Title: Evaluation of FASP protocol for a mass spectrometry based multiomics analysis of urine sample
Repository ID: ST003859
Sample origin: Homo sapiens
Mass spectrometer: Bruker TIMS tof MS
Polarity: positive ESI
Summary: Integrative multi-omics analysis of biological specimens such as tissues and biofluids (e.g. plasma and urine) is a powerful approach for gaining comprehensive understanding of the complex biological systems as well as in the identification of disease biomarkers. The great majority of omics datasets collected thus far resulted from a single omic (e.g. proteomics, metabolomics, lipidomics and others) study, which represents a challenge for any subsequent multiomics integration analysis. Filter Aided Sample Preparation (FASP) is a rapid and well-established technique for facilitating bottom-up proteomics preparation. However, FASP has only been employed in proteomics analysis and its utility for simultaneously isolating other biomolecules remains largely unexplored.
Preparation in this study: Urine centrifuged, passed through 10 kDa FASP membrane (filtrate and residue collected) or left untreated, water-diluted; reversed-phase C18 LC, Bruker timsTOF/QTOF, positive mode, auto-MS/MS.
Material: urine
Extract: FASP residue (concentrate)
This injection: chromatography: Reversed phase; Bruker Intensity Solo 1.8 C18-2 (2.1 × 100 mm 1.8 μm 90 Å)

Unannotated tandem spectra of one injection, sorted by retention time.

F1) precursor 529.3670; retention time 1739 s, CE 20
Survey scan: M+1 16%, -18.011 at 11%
429.4659, 19 / 371.3068, 19 / 304.2794, 19 / 296.8299, 23 / 291.2273, 96 / 202.9153, 19 / 187.8730, 19 / 165.0900, 79 / 152.1026, 19 / 105.0680, 94 / 75.9531, 19 / 45.0323, 100

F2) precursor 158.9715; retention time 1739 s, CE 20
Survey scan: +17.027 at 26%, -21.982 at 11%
114.9822, 79 / 107.6848, 16 / 89.4652, 16 / 77.7900, 16 / 71.9299, 61 / 56.9413, 100 / 48.5670, 16

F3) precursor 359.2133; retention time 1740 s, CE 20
359.2109, 75 / 352.1766, 17 / 252.8510, 83 / 246.9176, 17 / 151.9514, 100 / 78.9923, 17

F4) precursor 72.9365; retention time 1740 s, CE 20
66.9718, 20 / 55.5744, 20 / 44.9912, 100

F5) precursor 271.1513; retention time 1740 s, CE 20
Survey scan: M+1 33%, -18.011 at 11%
253.1956, 16 / 209.9584, 67 / 194.9414, 65 / 181.1313, 16 / 133.9026, 62 / 57.0000, 16 / 45.0333, 100 / 43.0168, 76

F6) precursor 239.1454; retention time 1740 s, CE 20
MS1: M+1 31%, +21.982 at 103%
184.0323, 8 / 94.8757, 8 / 84.9599, 14 / 73.0297, 35 / 67.0953, 8 / 45.0334, 100

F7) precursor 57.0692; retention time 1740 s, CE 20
48.5385, 100

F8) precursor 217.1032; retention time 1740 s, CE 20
114.9827, 49 / 112.9668, 57 / 56.9416, 100 / 44.9794, 80 / 41.0371, 65

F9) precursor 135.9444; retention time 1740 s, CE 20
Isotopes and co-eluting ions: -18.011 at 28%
123.1290, 100 / 104.6274, 100 / 78.6198, 100 / 71.9594, 100 / 58.7613, 100 / 54.7549, 100 / 44.1925, 100 / 43.7921, 100

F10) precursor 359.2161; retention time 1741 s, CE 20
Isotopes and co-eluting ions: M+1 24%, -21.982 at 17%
299.2855, 100 / 224.9474, 100 / 86.8783, 31 / 46.9336, 31

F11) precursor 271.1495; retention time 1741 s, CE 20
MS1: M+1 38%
160.9070, 53 / 157.8845, 21 / 95.0779, 21 / 79.8889, 21 / 75.0885, 21 / 60.9733, 21 / 53.0370, 100

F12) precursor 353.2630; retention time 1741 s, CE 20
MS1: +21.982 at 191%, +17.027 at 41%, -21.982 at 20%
300.0447, 43 / 277.8629, 13 / 264.1967, 13 / 206.0231, 55 / 85.0998, 43 / 61.0382, 58 / 56.0346, 13 / 45.0325, 100

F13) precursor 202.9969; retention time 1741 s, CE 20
180.0794, 12 / 115.0212, 65 / 71.0569, 12 / 56.9428, 100

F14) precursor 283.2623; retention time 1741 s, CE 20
283.2623, 24 / 214.1515, 7 / 195.1723, 24 / 153.1784, 7 / 151.8584, 7 / 141.0284, 7 / 104.9718, 7 / 75.9380, 7 / 55.0526, 49 / 45.0415, 29 / 45.0338, 100

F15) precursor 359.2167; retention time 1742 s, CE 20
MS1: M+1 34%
359.2134, 65 / 304.9158, 15 / 270.9257, 24 / 245.1573, 13 / 224.9637, 13 / 154.0043, 13 / 126.9568, 13 / 61.0393, 100 / 43.0537, 82

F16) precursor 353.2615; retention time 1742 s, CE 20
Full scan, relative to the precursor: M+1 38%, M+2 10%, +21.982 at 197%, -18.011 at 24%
335.9623, 15 / 221.0523, 21 / 204.8544, 75 / 200.0597, 15 / 133.0875, 66 / 105.0425, 80 / 89.9388, 54 / 89.0212, 100 / 73.0273, 74 / 53.9380, 48 / 45.0325, 100 / 43.0173, 61

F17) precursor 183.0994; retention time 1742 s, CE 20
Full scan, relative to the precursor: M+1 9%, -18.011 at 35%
123.8963, 100 / 122.0154, 19 / 104.9569, 96 / 82.6818, 19 / 63.5565, 19

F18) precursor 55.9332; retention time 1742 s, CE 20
55.9329, 100 / 46.5403, 10 / 46.1476, 10

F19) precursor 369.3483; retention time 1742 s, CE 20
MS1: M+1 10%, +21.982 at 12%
323.2256, 31 / 257.2328, 42 / 149.1277, 46 / 135.1168, 19 / 80.9714, 9 / 43.0548, 100

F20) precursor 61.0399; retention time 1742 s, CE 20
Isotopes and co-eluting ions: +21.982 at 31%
54.4575, 100

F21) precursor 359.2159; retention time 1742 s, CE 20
314.7897, 18 / 274.2643, 18 / 266.9886, 18 / 257.2427, 33 / 224.8840, 59 / 166.9315, 49 / 163.8749, 18 / 157.0621, 18 / 71.0846, 100

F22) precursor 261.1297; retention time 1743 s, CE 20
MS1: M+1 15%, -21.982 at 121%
199.9380, 73 / 181.0846, 86 / 175.9834, 100 / 148.9897, 67 / 140.9596, 82 / 87.8876, 18 / 84.9581, 84 / 41.9400, 20

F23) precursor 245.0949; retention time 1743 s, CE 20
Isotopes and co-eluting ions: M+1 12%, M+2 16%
132.9733, 10 / 106.8740, 10 / 57.0691, 100 / 50.9191, 10 / 45.0238, 10 / 44.9458, 10

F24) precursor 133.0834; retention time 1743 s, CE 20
61.0752, 14 / 59.7667, 14 / 56.1782, 14 / 45.0324, 100 / 42.5140, 14

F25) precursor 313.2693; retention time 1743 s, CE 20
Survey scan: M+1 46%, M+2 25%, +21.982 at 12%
300.7584, 26 / 276.9521, 100 / 251.0194, 26 / 242.0370, 26 / 180.9175, 100 / 74.9007, 26 / 63.0887, 26 / 44.9564, 26

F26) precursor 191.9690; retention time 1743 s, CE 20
176.0046, 17 / 129.8456, 17 / 72.9371, 100

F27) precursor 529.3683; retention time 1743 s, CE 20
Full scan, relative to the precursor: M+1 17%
529.3638, 42 / 410.3458, 25 / 403.2260, 36 / 396.3870, 67 / 379.1096, 25 / 361.3677, 25 / 301.9153, 25 / 280.2942, 25 / 166.1847, 25 / 73.0702, 36 / 59.0858, 25 / 45.0336, 100

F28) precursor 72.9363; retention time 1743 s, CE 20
72.9363, 31 / 69.5480, 9 / 55.9334, 100

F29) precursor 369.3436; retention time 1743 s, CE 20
290.1470, 15 / 201.9760, 81 / 189.1851, 15 / 161.1303, 42 / 135.1169, 89 / 131.9601, 53 / 121.0639, 79 / 75.8874, 15 / 71.0834, 100

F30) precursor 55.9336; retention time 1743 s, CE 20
46.2555, 100 / 42.5939, 100

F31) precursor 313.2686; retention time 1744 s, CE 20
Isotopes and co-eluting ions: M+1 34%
252.8755, 18 / 193.2187, 18 / 191.1662, 18 / 189.0511, 18 / 73.0249, 100

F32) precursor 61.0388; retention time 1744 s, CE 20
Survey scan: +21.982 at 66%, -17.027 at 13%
44.0119, 100

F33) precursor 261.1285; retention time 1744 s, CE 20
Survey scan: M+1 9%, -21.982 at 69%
261.1251, 100 / 246.2981, 24 / 233.1223, 24 / 183.0783, 24 / 138.9938, 27 / 122.9473, 78

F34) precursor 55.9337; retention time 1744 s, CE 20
55.9331, 100 / 48.1822, 21 / 46.7679, 21

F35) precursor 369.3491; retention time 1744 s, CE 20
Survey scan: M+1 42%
343.9255, 14 / 259.2404, 48 / 244.8892, 14 / 241.8072, 14 / 165.0890, 100 / 162.9731, 73 / 56.9623, 70 / 45.0322, 54

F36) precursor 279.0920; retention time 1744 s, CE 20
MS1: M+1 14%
220.0376, 29 / 177.9862, 21 / 160.9864, 32 / 158.9728, 32 / 153.9539, 27 / 142.9780, 19 / 138.0364, 11 / 133.0188, 15 / 130.9780, 31 / 117.9325, 100 / 114.9575, 40 / 92.9035, 6 / 72.9383, 23 / 56.9425, 46 / 55.9334, 32 / 43.0530, 27 / 41.0378, 42

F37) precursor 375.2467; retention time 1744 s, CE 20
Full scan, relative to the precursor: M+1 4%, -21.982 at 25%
375.2481, 100 / 330.7767, 5 / 312.2985, 16 / 186.2221, 5 / 69.0874, 5

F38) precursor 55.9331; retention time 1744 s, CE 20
53.3084, 100 / 47.1038, 100 / 44.8553, 100

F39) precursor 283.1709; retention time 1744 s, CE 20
224.2333, 42 / 208.9304, 9 / 207.8774, 24 / 175.4691, 9 / 156.1373, 38 / 132.3325, 9 / 89.7196, 9 / 55.0535, 100 / 45.0502, 22 / 45.0328, 100 / 43.0535, 42 / 43.0301, 21 / 43.0197, 39 / 41.0381, 39

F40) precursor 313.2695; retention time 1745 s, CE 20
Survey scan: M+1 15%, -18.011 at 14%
304.8061, 27 / 302.8172, 27 / 257.9845, 91 / 87.9893, 27 / 73.0284, 100 / 43.9254, 27

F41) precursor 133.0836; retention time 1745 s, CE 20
130.4911, 100 / 124.6405, 100 / 77.9342, 100 / 77.6210, 100 / 71.9580, 100 / 70.6428, 100 / 46.7013, 100

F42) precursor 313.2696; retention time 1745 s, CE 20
310.0475, 18 / 213.9488, 75 / 178.8623, 18 / 71.0503, 100 / 65.0918, 18

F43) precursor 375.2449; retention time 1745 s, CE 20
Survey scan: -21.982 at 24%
375.2469, 100 / 372.1795, 5 / 316.2326, 18 / 289.2539, 28 / 286.0101, 20 / 274.8794, 22 / 233.8572, 14 / 108.8803, 5

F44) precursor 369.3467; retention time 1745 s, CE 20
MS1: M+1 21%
312.1660, 30 / 179.1794, 60 / 148.1183, 81 / 133.0982, 52 / 103.0544, 64 / 89.0582, 73 / 57.0702, 69 / 45.0334, 100

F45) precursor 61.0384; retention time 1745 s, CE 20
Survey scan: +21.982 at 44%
57.2292, 100 / 54.8084, 100 / 54.1125, 100

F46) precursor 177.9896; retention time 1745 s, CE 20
142.0999, 25 / 126.8400, 25 / 56.9428, 89 / 42.0327, 100

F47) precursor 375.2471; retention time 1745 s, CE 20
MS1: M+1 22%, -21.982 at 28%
375.2424, 100 / 313.8437, 8 / 246.9522, 5 / 244.9211, 5 / 222.9456, 5 / 121.0628, 28 / 96.0028, 5 / 82.9292, 5 / 43.0547, 37

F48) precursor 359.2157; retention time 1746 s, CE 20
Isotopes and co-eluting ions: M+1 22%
359.2162, 100 / 280.0995, 13 / 257.2935, 13 / 122.9791, 13

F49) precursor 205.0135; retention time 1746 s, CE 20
123.8101, 17 / 116.9796, 69 / 58.2323, 17 / 57.9341, 52 / 56.9453, 100

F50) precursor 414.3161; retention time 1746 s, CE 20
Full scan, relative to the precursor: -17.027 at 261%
346.7235, 17 / 321.7857, 17 / 307.3496, 17 / 279.2617, 46 / 275.8857, 17 / 271.1494, 100 / 250.8381, 67 / 227.1256, 46 / 167.0208, 52 / 45.0335, 88

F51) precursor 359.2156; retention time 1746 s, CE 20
359.2164, 100 / 299.0652, 81 / 249.9846, 17 / 249.2546, 98 / 245.9810, 24 / 238.1211, 17 / 190.9880, 17 / 173.9234, 41 / 146.1415, 17

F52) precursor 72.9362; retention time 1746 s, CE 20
55.9328, 100

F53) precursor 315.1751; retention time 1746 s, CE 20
300.8675, 16 / 300.2326, 16 / 296.0019, 16 / 238.2181, 16 / 195.9068, 100 / 177.1008, 71 / 169.9115, 41 / 160.9146, 75 / 149.9051, 86 / 139.8902, 16 / 61.0397, 82

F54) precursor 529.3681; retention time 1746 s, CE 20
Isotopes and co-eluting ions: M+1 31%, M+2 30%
522.3391, 15 / 456.9360, 15 / 442.1604, 15 / 441.3210, 54 / 416.7631, 49 / 403.2214, 20 / 401.4605, 15 / 378.6920, 17 / 373.7336, 15 / 307.8974, 51 / 221.1387, 32 / 185.8063, 15 / 148.8457, 54 / 134.8795, 15 / 121.0624, 83 / 78.1119, 15 / 43.0539, 100

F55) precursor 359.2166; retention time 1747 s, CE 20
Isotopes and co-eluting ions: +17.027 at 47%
359.2173, 64 / 243.9135, 70 / 222.7767, 12 / 181.0334, 49 / 160.9070, 45 / 134.9179, 79 / 113.9953, 12 / 55.0553, 100 / 43.0578, 60

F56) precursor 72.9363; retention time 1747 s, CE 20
55.9320, 100 / 49.8658, 22

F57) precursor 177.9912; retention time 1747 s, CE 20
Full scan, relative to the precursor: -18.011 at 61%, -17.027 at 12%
117.6028, 100 / 69.6044, 100 / 69.0560, 100 / 61.6094, 100

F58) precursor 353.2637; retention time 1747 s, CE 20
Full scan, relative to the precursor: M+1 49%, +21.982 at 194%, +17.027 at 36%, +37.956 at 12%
296.9006, 66 / 279.0890, 34 / 262.1568, 16 / 171.8553, 95 / 159.0716, 79 / 150.8684, 16 / 119.0847, 73 / 85.0697, 16 / 61.0382, 86 / 57.0721, 100 / 45.0408, 89 / 45.0326, 77 / 43.0529, 88

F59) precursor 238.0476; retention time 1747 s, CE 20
224.8105, 20 / 213.0279, 100 / 203.1818, 20 / 177.9908, 80 / 133.9634, 45 / 132.9043, 98 / 81.0662, 73

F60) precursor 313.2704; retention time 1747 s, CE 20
313.2689, 81 / 266.2238, 17 / 237.9853, 17 / 187.9484, 17 / 184.9203, 17 / 156.9456, 87 / 129.1391, 17 / 89.0495, 17 / 45.0325, 70 / 43.0565, 100 / 40.0214, 17

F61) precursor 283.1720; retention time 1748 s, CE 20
239.1729, 44 / 222.9321, 61 / 221.7738, 11 / 166.9573, 35 / 151.1410, 79 / 115.0734, 62 / 55.0556, 66 / 45.0341, 100 / 41.0387, 99

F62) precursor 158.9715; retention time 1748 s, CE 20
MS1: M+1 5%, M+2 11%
134.3434, 10 / 99.9982, 10 / 57.9326, 64 / 56.9412, 100

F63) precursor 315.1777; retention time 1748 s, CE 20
249.2218, 65 / 221.2217, 17 / 202.9942, 67 / 99.9856, 17 / 61.0395, 100
